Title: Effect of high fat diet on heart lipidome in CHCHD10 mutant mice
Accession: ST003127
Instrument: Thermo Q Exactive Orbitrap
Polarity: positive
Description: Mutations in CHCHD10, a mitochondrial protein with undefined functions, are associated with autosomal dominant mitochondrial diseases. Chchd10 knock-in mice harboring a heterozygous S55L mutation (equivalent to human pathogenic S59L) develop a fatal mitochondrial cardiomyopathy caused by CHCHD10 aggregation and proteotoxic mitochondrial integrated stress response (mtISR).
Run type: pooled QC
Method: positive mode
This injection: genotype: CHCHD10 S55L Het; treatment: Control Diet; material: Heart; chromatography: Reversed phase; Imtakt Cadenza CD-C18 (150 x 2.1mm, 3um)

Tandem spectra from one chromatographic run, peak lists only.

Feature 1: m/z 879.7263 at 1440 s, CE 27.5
60.0810 3
74.0963 4
88.1119 3
102.1276 100
103.1308 9
197.0806 2
879.7301 4

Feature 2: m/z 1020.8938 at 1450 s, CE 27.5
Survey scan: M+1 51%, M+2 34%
88.1120 100
102.1275 4
188.0908 3

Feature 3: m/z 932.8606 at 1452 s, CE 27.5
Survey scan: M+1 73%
60.0810 3
74.0963 3
102.1276 100

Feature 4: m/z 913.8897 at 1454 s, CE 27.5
60.0810 3
67.0543 2
81.0698 3
95.0854 4
102.1275 100
262.2522 3
616.5369 2

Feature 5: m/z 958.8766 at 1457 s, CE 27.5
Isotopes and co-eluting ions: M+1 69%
60.0810 4
74.0964 2
102.1275 100

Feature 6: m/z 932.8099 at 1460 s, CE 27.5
60.0810 3
74.0963 4
102.1275 100

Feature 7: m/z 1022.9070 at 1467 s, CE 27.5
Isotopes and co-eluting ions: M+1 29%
88.1119 100
102.1276 4

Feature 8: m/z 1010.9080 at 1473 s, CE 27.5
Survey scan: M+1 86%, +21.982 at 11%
60.0810 3
88.1119 2
102.1276 100

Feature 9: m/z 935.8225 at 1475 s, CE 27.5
57.0702 3
60.0810 4
69.0699 3
71.0855 2
74.0964 3
83.0854 4
97.1011 4
102.1276 100
103.1308 10

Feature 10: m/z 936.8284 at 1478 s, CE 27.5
60.0810 4
69.0699 2
83.0854 2
102.1276 100
103.1308 18

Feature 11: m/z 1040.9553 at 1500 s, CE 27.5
60.0810 3
102.1276 100
156.1127 3

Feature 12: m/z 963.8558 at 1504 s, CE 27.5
57.0702 2
60.0810 3
102.1276 100
103.1308 9

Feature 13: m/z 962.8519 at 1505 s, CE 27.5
60.0810 3
74.0963 2
102.1276 100

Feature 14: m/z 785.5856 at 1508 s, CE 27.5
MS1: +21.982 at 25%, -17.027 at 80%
184.0730 100
185.0767 7

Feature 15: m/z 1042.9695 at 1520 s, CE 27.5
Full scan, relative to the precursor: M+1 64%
60.0810 4
88.1118 3
102.1275 100
156.1127 5

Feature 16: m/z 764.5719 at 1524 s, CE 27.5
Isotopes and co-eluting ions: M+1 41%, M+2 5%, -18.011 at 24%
60.0810 3
102.1275 100
623.5031 2

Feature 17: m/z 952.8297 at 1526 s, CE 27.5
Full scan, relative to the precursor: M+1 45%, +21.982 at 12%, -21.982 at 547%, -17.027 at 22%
57.0702 73
67.0543 53
69.0699 44
71.0855 67
81.0698 90
83.0853 58
85.1012 73
88.1120 91
95.0853 100
97.1010 47
107.0855 18
109.1009 67
111.1166 18
119.0851 40
121.1009 52
123.1164 22
135.1165 22
145.1007 19
603.5306 50
605.5483 25
653.5475 37
952.8224 58

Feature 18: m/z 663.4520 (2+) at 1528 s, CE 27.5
91.8083 3
136.0614 6
341.3042 11
384.7738 6
399.7620 3
400.7681 7
412.7687 13
427.7566 6
439.2041 16
454.8165 15
455.8124 6
469.8039 6
495.2645 100
496.8629 12
497.8622 6
511.8502 8
525.9017 3
538.9079 13
551.3277 86
607.3892 32
620.8983 6
663.4549 6

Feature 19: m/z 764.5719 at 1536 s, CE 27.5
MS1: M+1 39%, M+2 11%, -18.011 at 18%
60.0809 3
95.0854 3
102.1275 100
623.5048 3

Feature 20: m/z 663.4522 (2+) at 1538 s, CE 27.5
91.8076 4
95.0857 3
136.0615 6
341.3047 11
342.3070 3
384.7743 6
412.7680 16
413.7686 7
427.7567 9
439.2035 13
454.8136 13
455.8186 3
469.8049 7
495.2649 100
496.8608 14
511.8509 9
512.8532 3
525.9000 3
538.9102 14
551.3273 76
607.3900 31
620.9008 4

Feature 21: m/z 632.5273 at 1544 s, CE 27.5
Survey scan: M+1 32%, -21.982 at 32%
102.1276 100

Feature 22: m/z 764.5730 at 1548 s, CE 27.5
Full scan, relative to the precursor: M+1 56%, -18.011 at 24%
60.0810 3
102.1276 100
623.5023 2

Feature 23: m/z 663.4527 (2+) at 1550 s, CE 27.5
55.0291 4
91.8096 8
136.0617 7
341.3042 11
384.7757 5
412.7662 18
427.7569 9
439.2036 12
454.8150 17
455.8177 3
469.8024 7
495.2647 100
496.8641 11
497.8601 3
511.8501 10
512.8516 8
538.9118 17
539.9096 7
551.3275 76
607.3890 31
621.9020 5
663.4432 3

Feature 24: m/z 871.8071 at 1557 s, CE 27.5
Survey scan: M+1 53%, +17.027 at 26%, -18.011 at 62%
57.0702 15
71.0855 15
81.0698 8
85.1009 13
95.0853 14
107.0855 7
119.0698 8
121.1011 9
388.8098 8
720.9968 9
753.7565 10
768.4086 9
781.3773 10
793.9319 12
871.8129 100

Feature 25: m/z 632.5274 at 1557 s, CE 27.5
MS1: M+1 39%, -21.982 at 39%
102.1276 100

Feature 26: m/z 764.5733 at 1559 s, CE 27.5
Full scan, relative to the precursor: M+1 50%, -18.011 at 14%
60.0810 3
102.1276 100

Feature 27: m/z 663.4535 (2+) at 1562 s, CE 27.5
91.8092 8
136.0619 8
341.3052 12
412.7691 18
413.7702 8
427.7556 9
439.2016 17
454.8164 15
455.8157 6
469.8038 8
470.8006 4
495.2644 100
496.8636 10
497.8588 6
511.8501 13
512.8516 6
525.9025 4
538.9104 17
539.9106 8
551.3276 86
607.3911 29
620.9003 9

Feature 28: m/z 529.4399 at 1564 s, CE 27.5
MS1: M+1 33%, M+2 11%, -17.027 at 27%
88.1120 10
102.1276 100

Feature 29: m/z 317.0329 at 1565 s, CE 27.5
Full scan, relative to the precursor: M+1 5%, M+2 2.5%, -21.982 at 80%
62.9819 6
102.1277 6
107.9669 5
214.0446 100
232.0551 20
256.2634 4

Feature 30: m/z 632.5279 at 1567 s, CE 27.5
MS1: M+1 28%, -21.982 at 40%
60.0811 3
102.1276 100

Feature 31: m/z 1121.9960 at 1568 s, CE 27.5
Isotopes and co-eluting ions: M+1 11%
61.1497 76
61.4063 64
85.4357 100
91.8103 82
110.1766 95
138.0847 75
206.4999 89
251.4301 98
305.3811 93

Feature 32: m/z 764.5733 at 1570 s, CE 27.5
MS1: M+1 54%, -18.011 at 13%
60.0810 2
102.1276 100

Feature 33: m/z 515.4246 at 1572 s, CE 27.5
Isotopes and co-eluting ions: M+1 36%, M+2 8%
88.1119 21
102.1276 100
143.0162 5

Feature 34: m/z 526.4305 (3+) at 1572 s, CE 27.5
71.0855 7
88.1119 39
89.0596 86
102.1276 35
133.0856 100
177.1119 36
214.0447 35
217.8991 7
232.0553 14
272.0470 11
303.9674 6
305.2434 6
327.2007 71
328.8260 6
339.0129 9
405.0996 90
423.1109 74
441.1222 24
446.3503 7
630.5239 7
778.3561 7
1016.4636 7

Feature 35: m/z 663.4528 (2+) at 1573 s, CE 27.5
91.8097 6
136.0613 7
341.3034 9
384.7740 5
400.7657 5
412.7715 14
413.7679 6
427.7551 3
439.2034 13
454.8138 13
469.8019 7
495.2648 100
496.8648 16
497.8612 8
511.8478 11
512.8536 5
538.9081 16
539.9075 7
551.3276 72
607.3891 25
620.8994 7
663.4465 6

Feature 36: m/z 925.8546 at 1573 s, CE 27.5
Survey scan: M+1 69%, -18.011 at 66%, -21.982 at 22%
57.0701 20
81.0698 9
81.9073 10
83.0851 10
85.1011 13
95.0854 15
142.9875 11
925.8615 100

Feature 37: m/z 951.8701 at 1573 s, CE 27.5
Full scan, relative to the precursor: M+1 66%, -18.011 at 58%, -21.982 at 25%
57.0701 37
69.0699 17
71.0856 62
81.0698 26
83.0854 34
85.1010 18
95.0853 26
97.1003 20
102.1277 16
109.1010 24
135.9591 17
239.2354 16
293.7491 17
302.8834 17
318.7706 16
552.5132 20
677.6435 18
678.6486 59
951.8635 100

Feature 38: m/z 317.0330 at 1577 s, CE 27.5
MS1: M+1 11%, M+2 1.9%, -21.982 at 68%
62.9818 5
102.1275 6
107.9666 6
214.0446 100
232.0549 20
256.2630 3

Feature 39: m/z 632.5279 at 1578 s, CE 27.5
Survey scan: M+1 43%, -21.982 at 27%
102.1276 100

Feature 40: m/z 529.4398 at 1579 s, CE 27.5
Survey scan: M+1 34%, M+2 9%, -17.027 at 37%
88.1119 13
102.1276 100

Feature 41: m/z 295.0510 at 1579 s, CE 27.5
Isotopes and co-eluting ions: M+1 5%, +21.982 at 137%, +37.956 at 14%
57.0702 4
59.0494 2
62.9818 4
95.0851 3
99.0439 3
99.0804 3
101.0234 2
107.0852 2
107.9666 88
109.1007 3
121.1006 3
123.0801 3
123.1174 2
135.1163 3
204.1094 3
210.0732 100
214.0446 89
221.1176 7
232.0551 15
235.1679 7
243.2443 3
277.2138 5

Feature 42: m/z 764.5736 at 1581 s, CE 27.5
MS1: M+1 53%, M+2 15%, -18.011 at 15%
60.0810 3
102.1276 100

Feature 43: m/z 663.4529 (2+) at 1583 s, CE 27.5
136.0615 7
341.3044 9
342.3077 8
384.7752 7
400.7675 6
412.7677 16
427.7551 6
439.2045 13
454.8162 15
469.8012 10
495.2648 100
496.8645 18
497.8645 6
511.8528 15
512.8499 7
525.9033 4
538.9122 12
539.9105 8
551.3269 84
607.3896 32
620.9011 6
663.4510 6

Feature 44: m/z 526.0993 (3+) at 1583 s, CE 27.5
52.9020 5
71.0854 5
85.1012 6
87.5154 5
88.1120 28
89.0594 69
102.1275 47
133.0858 84
177.1121 31
207.2206 5
214.0444 20
232.0553 9
272.0465 7
283.1721 5
327.2000 48
339.0151 10
405.0999 100
423.1087 79
441.1195 29
454.7005 5
706.5565 6
1304.5497 6

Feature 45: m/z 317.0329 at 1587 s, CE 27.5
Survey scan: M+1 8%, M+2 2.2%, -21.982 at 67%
62.9819 6
102.1276 5
107.9667 6
214.0445 100
232.0551 18
256.2627 3

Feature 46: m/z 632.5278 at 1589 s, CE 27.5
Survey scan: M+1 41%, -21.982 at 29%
102.1276 100

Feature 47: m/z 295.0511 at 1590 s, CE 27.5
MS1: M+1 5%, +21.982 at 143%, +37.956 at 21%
57.0701 8
59.0494 2
62.9819 9
85.0281 3
95.0852 3
107.9666 99
109.0644 2
109.1011 3
119.0853 2
123.0802 3
151.1104 2
207.0985 3
210.0732 100
214.0446 97
221.1170 12
222.1214 4
232.0538 14
235.0205 2
277.2163 3

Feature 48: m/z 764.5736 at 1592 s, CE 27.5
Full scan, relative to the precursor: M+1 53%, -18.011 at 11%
60.0810 2
102.1276 100

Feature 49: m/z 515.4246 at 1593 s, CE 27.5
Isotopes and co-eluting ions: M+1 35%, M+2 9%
88.1120 20
102.1275 100
143.0154 4

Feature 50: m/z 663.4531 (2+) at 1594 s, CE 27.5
55.0290 3
91.8101 3
136.0615 7
341.3032 9
384.7744 6
412.7681 15
413.7682 7
427.7585 10
428.7582 4
439.1996 13
454.8179 11
469.8038 11
495.2648 100
496.8643 13
497.8603 6
511.8532 14
512.8513 7
538.9064 12
539.9108 7
551.3273 76
607.3901 29
620.9003 5

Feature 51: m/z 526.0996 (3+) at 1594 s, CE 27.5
57.0700 6
85.1009 10
88.1120 28
89.0595 83
102.1274 25
123.1169 6
133.0857 100
140.3108 6
177.1115 37
214.0449 23
232.0556 10
272.0465 5
299.0214 6
327.2016 57
339.0134 10
385.2759 6
405.1003 99
423.1100 85
441.1208 31
509.4032 7
813.3655 6
1150.0629 6

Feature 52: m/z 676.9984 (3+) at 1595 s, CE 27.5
88.1119 25
94.5091 17
102.1273 59
149.5622 15
280.7980 15
283.9295 16
356.7767 19
362.1468 18
384.7746 100
400.7699 35
426.8199 86
427.0152 16
427.8050 18
441.6285 18
441.8075 22
442.8119 17
468.8685 86
483.8571 27
510.9145 74
525.9055 24
552.9604 73
601.8817 17

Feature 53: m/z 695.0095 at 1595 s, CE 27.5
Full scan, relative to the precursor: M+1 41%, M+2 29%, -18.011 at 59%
64.9256 20
102.1276 100
107.9959 19
108.1414 20
125.8293 21
237.7607 24
255.1570 25
426.8243 32
460.3052 25

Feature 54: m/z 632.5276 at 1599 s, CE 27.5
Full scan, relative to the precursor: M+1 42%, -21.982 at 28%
60.0811 2
102.1276 100

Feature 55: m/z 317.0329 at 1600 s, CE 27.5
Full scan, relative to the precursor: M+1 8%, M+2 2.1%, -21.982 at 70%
62.9819 6
102.1276 4
107.9667 7
196.0337 2
214.0445 100
232.0553 20
256.2621 4

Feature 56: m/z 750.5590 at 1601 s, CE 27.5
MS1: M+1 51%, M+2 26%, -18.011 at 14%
88.1119 100
91.8104 2
102.1277 10

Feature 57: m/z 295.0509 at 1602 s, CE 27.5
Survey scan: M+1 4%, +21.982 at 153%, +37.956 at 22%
57.0701 4
62.9818 4
95.0855 4
99.0437 2
105.0700 2
107.9666 92
109.1008 4
121.1007 3
123.0804 3
135.0804 2
137.0964 2
171.1376 2
192.0630 3
193.1217 3
207.1725 2
210.0732 84
214.0444 100
221.1163 3
232.0561 13
235.1692 3
241.1940 2
277.2155 3

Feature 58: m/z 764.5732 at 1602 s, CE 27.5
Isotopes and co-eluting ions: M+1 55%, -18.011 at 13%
60.0810 4
102.1276 100

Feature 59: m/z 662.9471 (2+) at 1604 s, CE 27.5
88.1119 5
102.1275 5
136.0614 19
341.3043 16
384.7741 9
399.7595 7
400.7693 5
412.7680 27
427.7557 9
439.2037 10
445.7664 4
454.8159 26
469.8046 15
483.8616 4
495.2648 100
496.8639 24
511.8497 23
525.9043 4
538.9096 24
551.3284 80
607.3885 36
620.8984 13

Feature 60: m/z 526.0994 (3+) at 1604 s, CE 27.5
71.0853 6
88.1119 22
89.0596 63
91.8108 7
102.1275 33
133.0857 80
177.1119 30
214.0444 26
232.0559 8
239.1461 5
272.0468 22
327.2002 49
334.8676 6
339.0134 7
339.1534 6
405.1001 100
408.7696 6
423.1103 58
441.1178 33
530.5242 5
1132.8768 6
1133.1354 5

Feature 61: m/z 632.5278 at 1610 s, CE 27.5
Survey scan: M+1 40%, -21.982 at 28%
102.1275 100

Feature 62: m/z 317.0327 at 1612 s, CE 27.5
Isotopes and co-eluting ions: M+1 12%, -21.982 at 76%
62.9819 5
102.1276 6
107.9667 5
214.0445 100
232.0550 19
256.2625 4

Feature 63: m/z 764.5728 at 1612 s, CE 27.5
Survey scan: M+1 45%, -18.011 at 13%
60.0811 3
102.1276 100
623.5048 2
